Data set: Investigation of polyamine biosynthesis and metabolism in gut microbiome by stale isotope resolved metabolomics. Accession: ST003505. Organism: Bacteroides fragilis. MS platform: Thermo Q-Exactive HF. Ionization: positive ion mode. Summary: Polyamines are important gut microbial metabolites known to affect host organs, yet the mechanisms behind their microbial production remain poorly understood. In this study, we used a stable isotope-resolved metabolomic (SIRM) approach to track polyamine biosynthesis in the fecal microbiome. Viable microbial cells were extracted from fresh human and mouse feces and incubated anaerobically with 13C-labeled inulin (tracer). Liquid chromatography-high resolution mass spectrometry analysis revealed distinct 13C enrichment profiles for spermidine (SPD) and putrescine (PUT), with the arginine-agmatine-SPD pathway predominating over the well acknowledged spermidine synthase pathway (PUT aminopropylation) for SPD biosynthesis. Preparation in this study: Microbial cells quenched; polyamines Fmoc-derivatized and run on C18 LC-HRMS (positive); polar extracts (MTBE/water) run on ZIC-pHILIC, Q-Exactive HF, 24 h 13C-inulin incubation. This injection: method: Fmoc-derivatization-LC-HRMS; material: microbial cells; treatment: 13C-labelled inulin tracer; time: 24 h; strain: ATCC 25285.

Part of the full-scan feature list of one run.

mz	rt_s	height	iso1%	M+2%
523.637	474	5.4e6	65	-
394.070	474	4.1e6	-	-
494.634	474	2.6e6	-	-
120.029	474	2.3e6	-	-
204.008	474	1.6e6	-	-
471.209	474	1.5e6	-	-
195.081	474	1.1e6	-	-
390.181	474	1.0e6	-	-
179.782	474	1.0e6	-	-
178.948	474	8.0e5	-	-
107.964	474	7.7e5	-	-
179.076	475	3.7e6	-	-
101.024	475	2.4e6	-	-
179.098	475	1.4e6	-	-
195.008	475	1.3e6	-	-
296.046	475	1.1e6	-	-
515.648	475	8.1e5	-	-
256.097	475	3.8e6	-	-
179.093	475	3.0e6	-	-
272.295	475	2.5e6	-	-
76.040	475	2.4e6	-	-
401.171	475	1.7e6	-	-
750.168	475	1.5e6	-	-
642.466	475	9.6e5	-	-
179.250	475	9.4e5	-	-
773.131	476	1.1e6	-	-
88.024	476	1.0e6	-	-
569.691	476	8.5e5	-	-
730.192	477	7.8e6	93	-
459.203	477	6.6e6	-	-
209.129	477	2.1e6	-	-
194.096	477	2.0e6	-	-
212.107	477	1.9e6	-	-
735.176	477	1.9e6	52	-
599.196	477	1.8e6	-	-
579.282	477	1.8e6	31	-
722.203	477	1.8e6	62	-
179.074	477	1.8e6	-	-
309.051	477	1.3e6	-	-
545.651	477	1.2e6	-	-
255.019	477	1.2e6	-	-
418.026	477	9.9e5	-	-
115.095	477	9.7e5	-	-
337.142	477	8.7e5	-	-
487.129	477	8.2e5	-	-
470.205	477	4.8e6	-	-
226.155	477	2.7e6	-	-
392.146	477	2.7e6	-	-
733.189	477	2.3e6	60	-
291.040	477	2.1e6	-	-
486.179	477	1.4e6	-	-
395.072	477	1.2e6	-	-
351.272	477	1.1e6	-	-
157.105	477	1.0e6	-	-
294.112	477	9.6e5	-	-
187.071	477	9.5e5	-	-
731.360	477	8.5e5	159	-
134.045	478	5.9e6	-	-
544.650	478	1.6e6	88	-
354.201	478	1.2e6	-	-
207.041	478	8.5e5	-	-
194.118	478	8.0e5	-	-
644.749	478	7.6e5	-	-
98.061	478	5.9e6	-	-
731.195	478	3.5e6	-	-
180.101	478	2.7e6	-	-
554.144	478	2.0e6	-	-
175.108	478	1.9e6	-	-
362.799	478	1.8e6	-	-
273.030	478	1.6e6	-	-
651.192	478	7.8e5	-	-
525.243	478	7.8e5	-	-
312.123	479	8.0e6	21	-
398.244	479	3.9e6	27	-
527.097	479	3.5e6	29	-
253.138	479	3.2e6	-	-
598.694	479	2.7e6	-	-
88.295	479	2.0e6	-	-
460.206	479	1.8e6	-	-
393.149	479	1.7e6	-	-
217.040	479	1.6e6	-	-
88.297	479	1.3e6	-	-
600.203	479	1.3e6	-	-
558.224	479	1.1e6	-	-
351.043	479	1.0e6	-	-
746.238	479	1.0e6	-	-
366.042	479	9.7e5	-	-
179.101	479	9.1e5	-	-
372.159	479	8.8e5	-	-
549.252	479	7.6e5	-	-
206.539	479	3.4e6	-	-
749.165	479	3.3e6	-	-
205.076	479	3.1e6	-	-
355.116	479	9.6e5	-	-
995.408	479	9.2e5	-	-
228.991	479	8.3e5	-	-
625.385	479	8.3e5	-	-
549.713	480	1.1e6	-	-
257.100	480	7.7e5	-	-
353.206	480	3.7e6	-	-
